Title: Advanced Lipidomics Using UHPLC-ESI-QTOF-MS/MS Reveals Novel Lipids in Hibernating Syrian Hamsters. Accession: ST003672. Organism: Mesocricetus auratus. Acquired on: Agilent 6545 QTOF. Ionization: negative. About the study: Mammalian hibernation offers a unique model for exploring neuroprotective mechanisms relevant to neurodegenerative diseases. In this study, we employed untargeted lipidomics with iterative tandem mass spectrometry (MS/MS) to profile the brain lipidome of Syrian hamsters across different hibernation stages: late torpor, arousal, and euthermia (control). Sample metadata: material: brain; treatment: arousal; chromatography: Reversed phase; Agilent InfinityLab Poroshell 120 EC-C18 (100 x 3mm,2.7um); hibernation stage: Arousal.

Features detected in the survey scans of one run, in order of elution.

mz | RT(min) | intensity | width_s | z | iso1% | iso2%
892.639 | 12.36 | 1.7e3 | 4 | 1 | 52 | -
914.727 | 12.36 | 1.6e3 | 2 | 1 | 65 | -
948.625 | 12.36 | 1.4e3 | 4 | 1 | 71 | -
875.719 | 12.36 | 1.3e3 | 4 | - | - | -
892.683 | 12.36 | 1.2e3 | 3 | - | - | -
917.703 | 12.36 | 1.2e3 | 2 | - | - | -
693.971 | 12.36 | 8.5e2 | 11 | - | - | -
117.018 | 12.36 | 8.3e2 | 4 | - | - | -
974.641 | 12.36 | 7.9e2 | 4 | - | - | -
238.073 | 12.36 | 7.5e2 | 13 | - | - | -
1497.977 | 12.37 | 2.2e3 | 4 | 1 | 101 | -
1421.946 | 12.37 | 1.4e3 | 4 | 1 | 89 | -
758.608 | 12.37 | 1.4e3 | 3 | - | - | -
1519.959 | 12.37 | 1.3e3 | 3 | 1 | 113 | -
1443.929 | 12.37 | 9.5e2 | 2 | 1 | 93 | -
149.009 | 12.37 | 9.4e2 | 6 | - | - | -
1030.628 | 12.37 | 8.0e2 | 3 | - | - | -
830.587 | 12.38 | 3.0e3 | 57 | 1 | 44 | -
621.581 | 12.38 | 1.4e3 | 12 | 1 | 61 | -
639.558 | 12.39 | 1.3e3 | 4 | 1 | 45 | -
1042.818 | 12.39 | 1.2e3 | 4 | 1 | 65 | -
1016.803 | 12.39 | 1.2e3 | 6 | 1 | 66 | -
876.723 | 12.39 | 8.5e2 | 4 | - | - | -
139.005 | 12.39 | 7.9e2 | 35 | - | - | -
270.250 | 12.39 | 7.4e2 | 11 | - | - | -
1447.962 | 12.40 | 2.7e3 | 3 | 1 | 88 | -
297.242 | 12.40 | 2.3e3 | 419 | - | - | -
693.479 | 12.40 | 1.7e3 | 53 | - | - | -
1469.944 | 12.40 | 1.6e3 | 3 | 1 | 112 | -
641.529 | 12.40 | 1.6e3 | 4 | - | - | -
353.203 | 12.40 | 9.0e2 | 24 | - | - | -
309.279 | 12.41 | 2.3e3 | 5 | - | - | -
1474.980 | 12.41 | 1.9e3 | 7 | - | - | -
446.964 | 12.41 | 8.6e2 | 47 | - | - | -
171.065 | 12.42 | 2.0e3 | 37 | - | - | -
772.655 | 12.42 | 1.1e3 | 4 | - | - | -
796.702 | 12.42 | 1.0e3 | 5 | - | - | -
799.676 | 12.42 | 7.6e2 | 3 | - | - | -
340.329 | 12.42 | 7.3e2 | 8 | - | - | -
685.553 | 12.43 | 3.1e3 | 4 | 1 | 52 | 35
659.537 | 12.43 | 2.8e3 | 3 | 1 | 40 | 39
736.677 | 12.43 | 1.1e3 | 6 | 1 | 73 | -
809.580 | 12.43 | 1.0e3 | 78 | - | - | -
711.570 | 12.44 | 9.8e2 | 3 | - | - | -
693.560 | 12.45 | 1.2e3 | 3 | 1 | 46 | -
1523.988 | 12.45 | 9.9e2 | 7 | 1 | 106 | -
695.548 | 12.45 | 8.7e2 | 21 | - | - | -
696.650 | 12.45 | 5.5e3 | 4 | 1 | 45 | -
789.627 | 12.45 | 9.8e2 | 141 | - | - | -
769.670 | 12.45 | 9.3e2 | 5 | - | - | -
523.330 | 12.45 | 7.5e2 | 44 | - | - | -
110.991 | 12.45 | 7.2e2 | 11 | - | - | -
734.666 | 12.46 | 4.1e3 | 3 | 1 | 64 | -
766.692 | 12.46 | 1.3e3 | 5 | 1 | 65 | -
699.625 | 12.46 | 1.2e3 | 6 | - | - | -
1496.964 | 12.46 | 1.0e3 | 6 | - | - | -
101.001 | 12.46 | 9.5e2 | 11 | - | - | -
720.594 | 12.46 | 8.7e2 | 17 | - | - | -
657.390 | 12.46 | 7.0e2 | 3 | - | - | -
966.788 | 12.47 | 2.7e3 | 3 | 1 | 62 | -
1473.976 | 12.47 | 1.8e3 | 8 | - | - | -
692.655 | 12.47 | 1.4e3 | 3 | 1 | 41 | -
742.650 | 12.47 | 7.4e2 | 8 | - | - | -
666.639 | 12.48 | 3.4e3 | 4 | 1 | 47 | -
743.650 | 12.48 | 1.9e3 | 5 | 1 | 52 | -
1018.820 | 12.48 | 1.9e3 | 4 | 1 | 80 | -
770.684 | 12.48 | 1.4e3 | 5 | 1 | 51 | -
761.628 | 12.48 | 8.0e2 | 2 | - | - | -
740.676 | 12.49 | 5.2e3 | 4 | 1 | 57 | 17
762.623 | 12.49 | 3.5e3 | 3 | 1 | 48 | -
856.723 | 12.49 | 2.6e3 | 3 | 1 | 48 | -
746.641 | 12.49 | 2.0e3 | 5 | 1 | 53 | 42
773.661 | 12.49 | 1.8e3 | 5 | 1 | 63 | -
885.702 | 12.49 | 1.6e3 | 3 | 1 | 49 | -
716.629 | 12.49 | 1.4e3 | 4 | - | - | -
824.658 | 12.49 | 1.2e3 | 4 | - | - | -
680.652 | 12.49 | 8.5e2 | 4 | - | - | -
892.699 | 12.49 | 8.4e2 | 3 | - | - | -
741.636 | 12.49 | 8.1e2 | 6 | - | - | -
127.075 | 12.49 | 7.3e2 | 3 | - | - | -
739.661 | 12.49 | 7.1e2 | 4 | - | - | -
808.611 | 12.49 | 7.0e2 | 2 | - | - | -
1521.975 | 12.50 | 1.4e3 | 5 | 1 | 100 | -
648.628 | 12.50 | 1.3e3 | 3 | 1 | 56 | -
798.637 | 12.50 | 1.0e3 | 4 | - | - | -
795.658 | 12.50 | 7.2e2 | 9 | - | - | -
1499.992 | 12.50 | 2.3e3 | 3 | 1 | 95 | 42
859.686 | 12.50 | 2.1e3 | 3 | 1 | 52 | -
828.648 | 12.50 | 1.1e3 | 2 | - | - | -
610.969 | 12.51 | 7.7e2 | 24 | - | - | -
450.330 | 12.52 | 1.9e3 | 196 | - | - | -
743.618 | 12.52 | 1.3e3 | 6 | - | - | -
389.274 | 12.53 | 2.3e3 | 3 | - | - | -
635.597 | 12.53 | 1.1e3 | 10 | - | - | -
715.616 | 12.53 | 7.3e2 | 10 | - | - | -
1449.978 | 12.54 | 2.9e3 | 3 | 1 | 76 | -
719.592 | 12.54 | 2.0e3 | 13 | - | - | -
1471.960 | 12.54 | 1.6e3 | 3 | 1 | 99 | -
680.619 | 12.54 | 7.0e2 | 7 | - | - | -
705.602 | 12.55 | 1.6e3 | 5 | 1 | 55 | -
433.317 | 12.55 | 1.1e3 | 91 | - | - | -
744.625 | 12.55 | 9.8e2 | 6 | - | - | -
790.629 | 12.55 | 7.5e2 | 37 | - | - | -
1475.993 | 12.56 | 2.7e3 | 3 | 1 | 80 | 44
1497.975 | 12.56 | 1.6e3 | 3 | 1 | 83 | -
624.567 | 12.56 | 7.6e2 | 7 | - | - | -
482.298 | 12.57 | 1.8e3 | 58 | - | - | -
753.566 | 12.57 | 1.6e3 | 86 | - | - | -
1399.962 | 12.57 | 1.1e3 | 3 | 1 | 72 | -
325.149 | 12.57 | 1.1e3 | 50 | - | - | -
483.306 | 12.57 | 9.8e2 | 43 | - | - | -
749.631 | 12.57 | 8.1e2 | 3 | - | - | -
139.022 | 12.57 | 7.8e2 | 11 | - | - | -
583.545 | 12.57 | 7.7e2 | 2 | - | - | -
1421.945 | 12.57 | 6.9e2 | 2 | 1 | 108 | 67
723.613 | 12.58 | 1.7e3 | 4 | 1 | 46 | -
752.569 | 12.58 | 1.6e3 | 91 | - | - | -
185.117 | 12.58 | 7.3e2 | 7 | - | - | -
697.599 | 12.59 | 9.7e2 | 5 | - | - | -
138.018 | 12.59 | 7.2e2 | 32 | - | - | -
1425.978 | 12.60 | 1.8e3 | 3 | 1 | 91 | 54
1447.960 | 12.60 | 1.3e3 | 3 | 1 | 81 | -
607.565 | 12.60 | 1.3e3 | 31 | - | - | -
930.716 | 12.60 | 7.6e2 | 4 | - | - | -
418.325 | 12.60 | 7.2e2 | 8 | - | - | -
736.681 | 12.60 | 9.7e2 | 9 | - | - | -
551.024 | 12.61 | 2.9e3 | 29 | - | - | -
713.641 | 12.61 | 2.0e3 | 4 | 1 | 45 | -
1451.993 | 12.61 | 1.4e3 | 4 | 1 | 79 | 49
471.280 | 12.61 | 1.2e3 | 56 | - | - | -
783.683 | 12.61 | 9.1e2 | 6 | - | - | -
780.707 | 12.62 | 2.4e3 | 5 | 1 | 56 | -
686.620 | 12.62 | 1.3e3 | 4 | 1 | 59 | -
764.639 | 12.62 | 8.4e2 | 5 | - | - | -
1474.979 | 12.62 | 7.7e2 | 3 | - | - | -
757.667 | 12.63 | 2.7e3 | 4 | 1 | 50 | -
724.680 | 12.63 | 2.5e3 | 4 | - | - | -
807.670 | 12.63 | 2.4e3 | 11 | 1 | 74 | 29
756.662 | 12.63 | 1.3e3 | 6 | - | - | -
787.677 | 12.63 | 8.5e2 | 6 | - | - | -
784.695 | 12.63 | 8.4e2 | 5 | - | - | -
420.303 | 12.63 | 6.9e2 | 15 | - | - | -
680.654 | 12.64 | 1.8e3 | 3 | 1 | 36 | -
760.657 | 12.64 | 1.4e3 | 3 | 1 | 42 | -
812.653 | 12.64 | 9.9e2 | 3 | 1 | 42 | -
692.655 | 12.64 | 8.6e2 | 5 | - | - | -
725.641 | 12.64 | 7.8e2 | 5 | - | - | -
810.582 | 12.64 | 7.7e2 | 73 | - | - | -
722.665 | 12.65 | 2.9e3 | 4 | 1 | 47 | -
730.644 | 12.65 | 1.8e3 | 5 | 1 | 50 | 39
1502.008 | 12.65 | 9.1e2 | 5 | 1 | 75 | -
582.369 | 12.65 | 9.1e2 | 36 | - | - | -
443.257 | 12.66 | 1.3e3 | 53 | - | - | -
412.277 | 12.67 | 7.2e2 | 36 | - | - | -
1020.835 | 12.68 | 1.7e3 | 4 | 1 | 74 | -
994.819 | 12.69 | 2.0e3 | 3 | 1 | 62 | -
504.999 | 12.69 | 7.5e2 | 18 | - | - | -
101.966 | 12.69 | 7.4e2 | 8 | - | - | -
695.572 | 12.70 | 1.4e3 | 5 | 1 | 64 | 48
649.612 | 12.70 | 7.6e2 | 22 | - | - | -
669.558 | 12.70 | 1.3e3 | 5 | 1 | 50 | 56
745.633 | 12.71 | 1.5e3 | 4 | - | - | -
821.686 | 12.71 | 1.5e3 | 19 | 1 | 71 | -
457.275 | 12.71 | 1.4e3 | 78 | - | - | -
426.365 | 12.71 | 7.8e2 | 30 | - | - | -
737.629 | 12.73 | 5.3e3 | 4 | 1 | 45 | 15
763.645 | 12.73 | 1.5e3 | 4 | 1 | 68 | -
1478.008 | 12.73 | 1.5e3 | 5 | 1 | 98 | 53
1499.991 | 12.73 | 9.4e2 | 3 | 1 | 110 | -
713.585 | 12.73 | 9.1e2 | 5 | - | - | -
715.587 | 12.73 | 7.6e2 | 3 | - | - | -
711.614 | 12.74 | 3.4e3 | 4 | 1 | 49 | -
687.569 | 12.74 | 8.6e2 | 4 | - | - | -
305.056 | 12.75 | 7.6e2 | 8 | - | - | -
719.588 | 12.76 | 1.9e3 | 92 | 1 | 38 | -
239.127 | 12.76 | 7.8e2 | 25 | - | - | -
552.030 | 12.76 | 6.9e2 | 32 | - | - | -
1449.975 | 12.77 | 1.3e3 | 4 | 1 | 89 | 56
794.722 | 12.77 | 1.1e3 | 6 | 1 | 50 | -
255.196 | 12.77 | 7.3e2 | 7 | - | - | -
306.994 | 12.77 | 7.0e2 | 23 | - | - | -
724.681 | 12.78 | 4.1e3 | 5 | 1 | 44 | -
1024.040 | 12.78 | 2.5e3 | 359 | - | - | -
1427.993 | 12.78 | 2.1e3 | 4 | 1 | 82 | 40
782.589 | 12.78 | 7.9e2 | 6 | - | - | -
751.567 | 12.79 | 2.6e3 | 91 | - | - | -
774.673 | 12.79 | 1.6e3 | 4 | - | - | -
801.692 | 12.79 | 1.4e3 | 5 | - | - | -
1475.991 | 12.79 | 1.3e3 | 5 | 1 | 90 | -
798.717 | 12.79 | 1.0e3 | 5 | 1 | 61 | -
1557.994 | 12.79 | 7.2e2 | 2 | - | - | -
127.075 | 12.79 | 7.1e2 | 17 | - | - | -
768.707 | 12.80 | 4.3e3 | 5 | 1 | 53 | 18
1454.009 | 12.80 | 2.1e3 | 4 | 1 | 85 | 43
771.682 | 12.80 | 1.4e3 | 5 | 1 | 54 | -
744.661 | 12.80 | 1.1e3 | 6 | 1 | 53 | -
127.054 | 12.80 | 8.1e2 | 12 | - | - | -
137.024 | 12.80 | 7.6e2 | 3 | - | - | -
694.670 | 12.80 | 1.9e3 | 4 | 1 | 43 | -
456.280 | 12.80 | 1.2e3 | 65 | - | - | -
739.656 | 12.80 | 9.1e2 | 5 | - | - | -
708.684 | 12.80 | 7.1e2 | 4 | - | - | -
890.701 | 12.81 | 2.8e3 | 4 | 1 | 74 | 25
736.681 | 12.81 | 2.4e3 | 4 | 1 | 49 | -
802.695 | 12.81 | 8.9e2 | 3 | - | - | -
399.022 | 12.82 | 1.2e3 | 301 | - | - | -
733.635 | 12.85 | 9.6e2 | 5 | - | - | -
238.073 | 12.85 | 7.7e2 | 24 | - | - | -
940.953 | 12.85 | 7.2e2 | 12 | - | - | -
1008.843 | 12.86 | 8.3e2 | 9 | - | - | -
1062.017 | 12.87 | 1.3e3 | 352 | - | - | -
495.040 | 12.87 | 1.1e3 | 203 | - | - | -
687.023 | 12.87 | 8.5e2 | 30 | - | - | -
118.040 | 12.87 | 7.0e2 | 47 | - | - | -
1060.874 | 12.88 | 8.5e2 | 8 | 1 | 71 | -
381.232 | 12.88 | 7.0e2 | 7 | - | - | -
751.644 | 12.89 | 7.4e2 | 6 | - | - | -
663.628 | 12.90 | 7.1e2 | 7 | - | - | -
1034.860 | 12.90 | 1.3e3 | 8 | 1 | 63 | -
725.629 | 12.90 | 1.0e3 | 7 | - | - | -
811.714 | 12.91 | 7.9e2 | 5 | - | - | -
571.192 | 12.91 | 7.2e2 | 57 | - | - | -
752.648 | 12.91 | 6.9e2 | 3 | - | - | -
835.701 | 12.92 | 1.5e3 | 10 | - | - | -
808.738 | 12.93 | 1.8e3 | 5 | 1 | 56 | -
101.060 | 12.95 | 1.1e3 | 92 | - | - | -
714.651 | 12.95 | 1.0e3 | 4 | - | - | -
1009.845 | 12.95 | 7.2e2 | 2 | - | - | -
785.698 | 12.95 | 2.7e3 | 5 | 1 | 45 | -
752.711 | 12.95 | 2.1e3 | 4 | - | - | -
758.676 | 12.95 | 1.9e3 | 5 | 1 | 52 | -
741.672 | 12.95 | 1.5e3 | 5 | 1 | 61 | -
722.700 | 12.95 | 1.1e3 | 5 | 1 | 46 | -
836.703 | 12.95 | 1.1e3 | 12 | 1 | 39 | -
510.350 | 12.95 | 7.4e2 | 53 | - | - | -
708.685 | 12.96 | 7.3e2 | 6 | - | - | -
750.698 | 12.97 | 1.1e3 | 4 | - | - | -
259.998 | 12.97 | 7.6e2 | 17 | - | - | -
760.679 | 12.98 | 7.6e2 | 6 | - | - | -
445.254 | 12.98 | 7.1e2 | 141 | - | - | -
1478.006 | 12.99 | 1.2e3 | 4 | 1 | 72 | 49
221.153 | 12.99 | 7.6e2 | 38 | - | - | -
1030.011 | 12.99 | 7.4e2 | 49 | - | - | -
1456.025 | 13.00 | 1.4e3 | 4 | 1 | 108 | 46
481.024 | 13.00 | 1.1e3 | 49 | - | - | -
876.812 | 13.00 | 1.3e3 | 4 | 1 | 56 | -
721.633 | 13.01 | 1.2e3 | 6 | 1 | 63 | -
747.650 | 13.02 | 1.1e3 | 6 | 1 | 46 | -
451.329 | 13.05 | 7.4e2 | 47 | - | - | -
739.645 | 13.07 | 1.3e3 | 6 | 1 | 54 | -
765.659 | 13.10 | 9.2e2 | 5 | - | - | -
864.800 | 13.10 | 9.0e2 | 11 | - | - | -
521.529 | 13.10 | 4.7e3 | 6 | 1 | 39 | -
829.722 | 13.11 | 7.2e2 | 2 | - | - | -
752.712 | 13.12 | 3.9e3 | 5 | - | - | -
729.674 | 13.12 | 7.0e2 | 3 | - | - | -
799.713 | 13.13 | 1.2e3 | 6 | - | - | -
796.738 | 13.14 | 4.0e3 | 6 | 1 | 53 | 17
772.693 | 13.14 | 8.1e2 | 8 | - | - | -
753.716 | 13.15 | 1.7e3 | 6 | - | - | -
764.712 | 13.15 | 1.6e3 | 8 | 1 | 57 | -
850.719 | 13.15 | 7.9e2 | 12 | - | - | -
1088.905 | 13.16 | 1.8e3 | 5 | 1 | 77 | -
605.022 | 13.16 | 1.4e3 | 93 | - | - | -
1036.874 | 13.16 | 1.1e3 | 10 | - | - | -
194.081 | 13.16 | 8.4e2 | 69 | - | - | -
181.991 | 13.17 | 7.4e2 | 45 | - | - | -
1037.879 | 13.19 | 8.0e2 | 10 | - | - | -
1090.912 | 13.19 | 7.4e2 | 4 | - | - | -
138.018 | 13.20 | 7.3e2 | 11 | - | - | -
868.994 | 13.21 | 8.2e2 | 10 | - | - | -
552.032 | 13.21 | 7.1e2 | 8 | - | - | -
345.014 | 13.22 | 2.9e3 | 335 | - | - | -
470.301 | 13.22 | 9.2e2 | 9 | - | - | -
1062.890 | 13.23 | 2.2e3 | 10 | 1 | 71 | 34
877.797 | 13.23 | 1.7e3 | 5 | - | - | -
359.186 | 13.23 | 1.1e3 | 60 | - | - | -
693.277 | 13.23 | 7.7e2 | 38 | - | - | -
700.480 | 13.24 | 7.5e2 | 122 | - | - | -
753.661 | 13.25 | 8.0e2 | 14 | - | - | -
878.808 | 13.25 | 1.0e3 | 12 | 1 | 49 | -
449.327 | 13.26 | 5.0e3 | 293 | - | - | -
861.675 | 13.26 | 1.1e3 | 4 | - | - | -
862.679 | 13.26 | 9.9e2 | 4 | - | - | -
754.667 | 13.26 | 7.3e2 | 9 | - | - | -
494.340 | 13.26 | 7.0e2 | 73 | - | - | -
509.020 | 13.27 | 1.1e3 | 74 | - | - | -
239.127 | 13.29 | 7.4e2 | 33 | - | - | -
567.005 | 13.29 | 7.3e2 | 7 | - | - | -
731.004 | 13.29 | 6.9e2 | 13 | - | - | -
419.238 | 13.30 | 1.8e3 | 342 | - | - | -
750.732 | 13.31 | 7.7e2 | 8 | - | - | -
810.754 | 13.32 | 5.4e3 | 6 | 1 | 54 | 21
265.146 | 13.32 | 3.6e3 | 361 | - | - | -
813.729 | 13.32 | 1.4e3 | 7 | 1 | 63 | -
535.545 | 13.33 | 3.1e3 | 8 | 1 | 42 | -
785.665 | 13.33 | 2.2e3 | 5 | 1 | 54 | 25
769.702 | 13.33 | 1.4e3 | 6 | 1 | 68 | -
862.786 | 13.33 | 1.4e3 | 3 | 1 | 64 | -
786.708 | 13.33 | 1.1e3 | 8 | 1 | 56 | 65
742.683 | 13.33 | 7.6e2 | 11 | - | - | -
418.325 | 13.33 | 7.6e2 | 9 | - | - | -
940.954 | 13.34 | 9.5e2 | 6 | - | - | -
1064.910 | 13.35 | 1.1e3 | 22 | 1 | 72 | 48
778.728 | 13.35 | 9.8e2 | 6 | 1 | 55 | -
773.005 | 13.35 | 9.8e2 | 69 | - | - | -
1038.892 | 13.35 | 8.2e2 | 5 | 1 | 78 | -
888.801 | 13.36 | 1.0e3 | 5 | 1 | 57 | -
904.843 | 13.37 | 1.7e3 | 6 | 1 | 59 | 27
591.023 | 13.37 | 8.5e2 | 41 | - | - | -
180.014 | 13.37 | 8.3e2 | 51 | - | - | -
731.000 | 13.38 | 7.6e2 | 4 | - | - | -
446.967 | 13.39 | 8.8e2 | 20 | - | - | -
461.335 | 13.41 | 8.5e2 | 102 | - | - | -
127.075 | 13.43 | 7.5e2 | 23 | - | - | -
567.001 | 13.45 | 8.2e2 | 4 | - | - | -
864.800 | 13.45 | 7.2e2 | 7 | 1 | 67 | -
299.257 | 13.45 | 1.2e3 | 292 | - | - | -
892.832 | 13.46 | 1.1e3 | 8 | 1 | 78 | -
317.019 | 13.46 | 9.8e2 | 96 | - | - | -
306.995 | 13.46 | 7.9e2 | 30 | - | - | -
1038.891 | 13.49 | 8.4e2 | 4 | 1 | 74 | -
483.306 | 13.49 | 7.7e2 | 14 | - | - | -
882.981 | 13.50 | 8.3e2 | 78 | - | - | -
595.023 | 13.50 | 7.2e2 | 39 | - | - | -
299.005 | 13.50 | 7.1e2 | 7 | - | - | -
755.566 | 13.50 | 7.0e2 | 9 | - | - | -
824.770 | 13.51 | 2.0e3 | 7 | - | - | -
470.302 | 13.51 | 9.1e2 | 8 | - | - | -
199.097 | 13.51 | 7.8e2 | 53 | - | - | -
767.677 | 13.51 | 7.7e2 | 10 | 1 | 70 | -
567.005 | 13.52 | 7.7e2 | 4 | - | - | -
780.743 | 13.53 | 2.4e3 | 10 | 1 | 71 | 22
143.020 | 13.53 | 1.1e3 | 145 | - | - | -
783.720 | 13.53 | 7.0e2 | 9 | - | - | -
238.073 | 13.54 | 7.1e2 | 63 | - | - | -
792.744 | 13.55 | 1.5e3 | 6 | 1 | 62 | -
186.112 | 13.55 | 8.2e2 | 18 | - | - | -
825.773 | 13.55 | 1.2e3 | 8 | - | - | -
253.216 | 13.55 | 1.1e3 | 195 | - | - | -
185.117 | 13.55 | 7.7e2 | 5 | - | - | -
255.195 | 13.56 | 7.8e2 | 7 | - | - | -
1090.922 | 13.57 | 9.9e2 | 11 | 1 | 52 | 40
471.031 | 13.57 | 7.5e2 | 74 | - | - | -
549.560 | 13.58 | 1.9e3 | 7 | 1 | 44 | -
1079.977 | 13.58 | 9.8e2 | 96 | - | - | -
446.967 | 13.58 | 8.0e2 | 5 | - | - | -
269.211 | 13.59 | 1.8e3 | 399 | - | - | -
280.977 | 13.59 | 1.0e3 | 19 | - | - | -
786.993 | 13.60 | 8.0e2 | 42 | - | - | -
381.232 | 13.60 | 7.1e2 | 42 | - | - | -
788.963 | 13.60 | 6.9e2 | 15 | - | - | -
563.028 | 13.61 | 8.0e2 | 15 | - | - | -
905.828 | 13.62 | 2.5e3 | 8 | - | - | -
441.032 | 13.63 | 4.5e3 | 348 | - | - | -
483.306 | 13.63 | 7.7e2 | 23 | - | - | -
906.838 | 13.65 | 1.8e3 | 10 | 1 | 43 | -
648.029 | 13.65 | 7.2e2 | 89 | - | - | -
1023.976 | 13.65 | 1.3e3 | 391 | - | - | -
872.949 | 13.65 | 6.9e2 | 66 | - | - | -
878.816 | 13.66 | 7.6e2 | 7 | 1 | 58 | -
552.030 | 13.68 | 9.0e2 | 43 | - | - | -
790.946 | 13.69 | 7.1e2 | 98 | - | - | -
786.991 | 13.69 | 7.1e2 | 28 | - | - | -
305.055 | 13.69 | 9.4e2 | 5 | - | - | -
309.172 | 13.73 | 2.0e3 | 344 | - | - | -
142.019 | 13.74 | 4.0e3 | 353 | - | - | -
890.817 | 13.74 | 1.7e3 | 5 | 1 | 66 | 34
797.734 | 13.74 | 9.7e2 | 10 | 1 | 58 | -
794.759 | 13.74 | 3.9e3 | 10 | 1 | 63 | 22
838.785 | 13.74 | 2.5e3 | 9 | 1 | 52 | 23
734.963 | 13.74 | 7.8e2 | 103 | - | - | -
841.761 | 13.74 | 7.1e2 | 8 | - | - | -
1053.884 | 13.75 | 1.5e3 | 6 | 1 | 97 | 47
242.220 | 13.77 | 7.3e2 | 35 | - | - | -
504.999 | 13.77 | 7.3e2 | 9 | - | - | -
882.990 | 13.78 | 6.9e2 | 2 | - | - | -
687.023 | 13.79 | 1.0e3 | 104 | - | - | -
932.876 | 13.79 | 1.4e3 | 8 | 1 | 63 | -
305.055 | 13.82 | 1.0e3 | 4 | - | - | -
288.994 | 13.82 | 7.3e2 | 45 | - | - | -
221.153 | 13.83 | 7.5e2 | 54 | - | - | -
563.576 | 13.84 | 1.7e3 | 7 | 1 | 37 | -
257.238 | 13.84 | 3.0e3 | 399 | - | - | -
255.196 | 13.84 | 8.2e2 | 14 | - | - | -
418.325 | 13.85 | 7.0e2 | 46 | - | - | -
566.027 | 13.86 | 6.9e2 | 11 | - | - | -
138.018 | 13.88 | 7.7e2 | 110 | - | - | -
446.978 | 13.88 | 7.0e2 | 5 | - | - | -
920.864 | 13.89 | 1.3e3 | 8 | 1 | 87 | -
892.832 | 13.89 | 9.8e2 | 8 | 1 | 79 | -
936.859 | 13.89 | 9.3e2 | 11 | - | - | -
665.247 | 13.90 | 7.4e2 | 84 | - | - | -
195.024 | 13.91 | 8.5e2 | 32 | - | - | -
353.202 | 13.92 | 1.2e3 | 100 | - | - | -
501.241 | 13.94 | 1.2e3 | 136 | - | - | -
446.963 | 13.94 | 9.4e2 | 21 | - | - | -
171.101 | 13.94 | 1.9e3 | 388 | - | - | -
483.302 | 13.94 | 8.4e2 | 5 | - | - | -
605.027 | 13.96 | 1.1e3 | 2 | - | - | -
